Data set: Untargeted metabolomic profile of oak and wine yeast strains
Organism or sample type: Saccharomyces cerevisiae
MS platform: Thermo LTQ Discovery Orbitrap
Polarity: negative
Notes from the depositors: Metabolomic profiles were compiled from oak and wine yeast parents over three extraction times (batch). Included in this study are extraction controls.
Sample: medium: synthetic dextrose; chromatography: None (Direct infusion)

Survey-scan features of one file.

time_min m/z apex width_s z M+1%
0.02 655.539 3.1e5 4 - -
0.05 654.733 2.0e5 4 - -
0.05 654.583 1.3e5 2 - -
0.05 163.736 8.1e4 1 - -
0.05 157.123 3.2e4 7 - -
0.06 655.375 2.2e5 2 - -
0.07 654.892 5.5e5 3 - -
0.07 163.716 9.4e4 6 - -
0.07 163.708 8.1e4 6 - -
0.07 163.685 5.0e4 13 - -
0.07 72.733 2.7e4 5 - -
0.08 96.960 5.3e6 1 - -
0.08 655.218 3.8e5 3 - -
0.09 655.033 4.6e5 5 - -
0.09 306.076 1.2e5 3 - -
0.09 314.864 9.4e4 3 - -
0.09 259.022 6.8e4 12 - -
0.09 677.497 5.1e4 6 - -
0.09 679.549 5.0e4 4 - -
0.09 447.134 4.4e4 5 - -
0.09 194.946 3.0e4 3 - -
0.10 655.065 2.8e5 5 - -
0.10 654.621 1.0e5 5 - -
0.10 338.989 8.7e4 2 - -
0.10 163.702 7.0e4 6 - -
0.10 72.783 7.0e4 2 - -
0.10 654.496 6.8e4 6 - -
0.10 72.776 6.4e4 3 - -
0.10 96.960 8.9e6 2 - -
0.10 654.990 4.5e5 4 - -
0.10 654.868 3.0e5 2 - -
0.10 654.962 2.3e5 4 - -
0.10 654.561 1.1e5 4 - -
0.10 163.732 8.9e4 5 - -
0.10 195.573 4.1e4 6 - -
0.11 326.634 1.9e5 2 - -
0.11 72.769 9.3e4 2 - -
0.11 163.722 7.0e4 4 - -
0.11 72.770 6.8e4 6 - -
0.11 218.905 6.3e4 8 - -
0.11 72.754 4.8e4 6 - -
0.11 72.745 4.2e4 7 - -
0.11 163.680 4.1e4 3 - -
0.11 163.674 4.1e4 5 - -
0.11 72.751 3.7e4 3 - -
0.12 255.233 6.2e5 11 1 21
0.12 216.909 5.0e5 8 - -
0.12 330.851 1.6e5 5 - -
0.12 352.833 1.5e5 7 - -
0.12 271.228 1.2e5 7 - -
0.12 311.169 3.8e4 4 - -
0.13 194.928 2.0e6 6 - -
0.13 227.202 1.6e6 9 1 14
0.13 79.958 1.3e6 7 - -
0.13 98.956 4.6e5 9 - -
0.13 655.430 2.8e5 4 - -
0.13 59.014 1.5e5 3 - -
0.13 91.040 1.4e5 9 - -
0.13 78.959 1.3e5 14 - -
0.13 281.249 1.3e5 6 1 26
0.13 199.170 8.7e4 6 - -
0.13 466.773 5.9e4 6 - -
0.13 143.108 3.9e4 4 - -
0.14 368.807 3.6e5 6 - -
0.14 119.035 1.5e5 13 - -
0.14 171.139 1.4e5 6 - -
0.14 163.753 9.3e4 13 - -
0.14 504.729 8.9e4 7 - -
0.14 370.803 8.4e4 5 - -
0.14 234.883 7.1e4 9 - -
0.14 299.259 7.1e4 7 - -
0.14 81.953 5.6e4 5 - -
0.14 356.957 3.6e4 3 - -
0.14 655.373 2.7e5 4 - -
0.14 655.715 8.9e4 3 - -
0.14 163.863 6.7e4 3 - -
0.14 96.963 6.6e4 6 - -
0.14 178.963 5.3e4 13 - -
0.14 485.858 4.9e4 5 - -
0.14 699.635 4.8e4 7 - -
0.14 72.834 4.6e4 4 - -
0.14 72.848 3.1e4 2 - -
0.15 655.451 3.4e5 5 - -
0.15 655.400 3.0e5 3 - -
0.15 196.923 1.5e5 6 - -
0.15 98.965 7.9e4 9 - -
0.15 253.217 7.2e4 9 - -
0.15 163.846 7.2e4 3 - -
0.15 488.755 6.1e4 6 - -
0.15 421.226 5.8e4 10 - -
0.15 163.833 5.1e4 4 - -
0.15 72.810 4.2e4 3 - -
0.15 118.942 3.4e4 5 - -
0.15 196.932 3.2e4 4 - -
0.15 195.927 2.9e4 4 - -
0.16 232.883 2.1e6 8 - -
0.16 655.270 3.7e5 4 - -
0.16 234.878 1.0e5 10 - -
0.16 97.960 7.4e4 7 - -
0.16 265.148 6.6e4 11 - -
0.16 72.815 5.7e4 11 - -
0.17 655.492 2.2e5 5 - -
0.17 163.879 8.5e4 2 - -
0.17 163.896 7.2e4 3 - -
0.17 163.840 6.9e4 4 - -
0.17 131.035 6.6e4 14 - -
0.17 72.843 5.6e4 4 - -
0.17 72.841 5.4e4 2 - -
0.17 72.839 5.0e4 2 - -
0.17 72.837 3.9e4 4 - -
0.17 72.854 3.1e4 4 - -
0.18 655.244 3.7e5 4 - -
0.18 655.515 2.2e5 3 - -
0.18 72.797 7.7e4 12 - -
0.18 72.818 3.8e4 4 - -
0.18 233.883 2.8e4 4 - -
0.18 163.783 1.1e5 5 - -
0.18 406.763 6.9e4 9 - -
0.18 326.643 5.9e4 5 - -
0.18 404.043 4.8e4 8 - -
0.18 141.003 3.5e4 6 - -
0.19 326.629 2.2e5 6 - -
0.19 254.958 6.9e4 7 - -
0.20 654.849 4.6e5 3 - -
0.20 206.937 9.5e4 11 - -
0.20 163.689 8.3e4 2 - -
0.20 163.717 7.5e4 5 - -
0.20 72.776 7.3e4 3 - -
0.20 163.698 6.7e4 4 - -
0.20 72.748 6.6e4 3 - -
0.20 434.928 6.1e4 6 - -
0.20 72.750 4.5e4 3 - -
0.20 72.752 4.4e4 9 - -
0.20 72.761 4.4e4 15 - -
0.20 72.735 2.6e4 4 - -
0.21 194.937 5.1e5 9 - -
0.21 71.014 3.0e5 14 - -
0.21 134.916 1.8e5 13 - -
0.21 270.839 1.6e5 10 - -
0.21 85.030 1.6e5 19 - -
0.21 102.056 1.2e5 11 - -
0.21 654.519 1.2e5 4 - -
0.21 224.948 1.2e5 10 - -
0.21 272.056 7.8e4 5 - -
0.21 163.727 7.0e4 5 - -
0.21 116.072 6.7e4 7 - -
0.21 254.865 4.9e4 11 - -
0.21 130.088 4.2e4 13 - -
0.22 179.056 5.4e5 13 - -
0.22 89.025 5.0e5 13 - -
0.22 277.023 4.9e5 5 - -
0.22 113.025 4.8e5 15 - -
0.22 655.013 3.1e5 10 - -
0.22 655.065 2.5e5 2 - -
0.22 232.893 2.1e5 12 - -
0.22 450.902 1.9e5 10 - -
0.22 314.979 1.8e5 10 - -
0.22 495.042 1.3e5 11 - -
0.22 143.035 1.3e5 14 - -
0.22 655.536 1.1e5 3 - -
0.22 95.014 1.0e5 15 - -
0.22 163.712 8.6e4 3 - -
0.22 163.761 7.8e4 10 - -
0.22 72.761 7.1e4 5 - -
0.22 163.694 5.9e4 4 - -
0.22 308.795 5.5e4 6 - -
0.22 390.789 5.1e4 4 - -
0.22 485.911 4.7e4 10 - -
0.22 338.989 4.3e4 10 - -
0.22 280.985 3.7e4 9 - -
0.22 110.976 3.5e4 3 - -
0.22 72.743 3.4e4 3 - -
0.22 282.252 3.0e4 3 - -
0.22 163.736 9.0e4 16 - -
0.22 654.535 8.8e4 2 - -
0.22 163.738 8.6e4 3 - -
0.22 132.030 8.0e4 6 - -
0.22 163.676 7.3e4 3 - -
0.22 232.902 4.8e4 9 - -
0.22 139.017 3.9e4 13 - -
0.22 326.668 3.2e4 5 - -
0.22 149.046 2.8e4 5 - -
0.23 128.036 5.3e5 13 - -
0.23 96.970 5.0e5 12 - -
0.23 655.203 4.8e5 3 - -
0.23 146.046 4.5e5 6 - -
0.23 277.033 3.5e5 5 - -
0.23 59.014 2.4e5 9 - -
0.23 174.089 1.8e5 7 - -
0.23 163.831 7.7e4 10 - -
0.23 163.841 6.9e4 4 - -
0.23 244.893 6.1e4 7 - -
0.23 215.033 4.9e4 8 - -
0.23 319.925 4.2e4 6 - -
0.23 111.009 3.2e4 2 - -
0.24 655.316 3.8e5 10 - -
0.24 655.055 3.4e5 2 - -
0.24 655.141 2.9e5 8 3 106
0.24 87.009 1.1e5 14 - -
0.24 163.818 9.1e4 5 - -
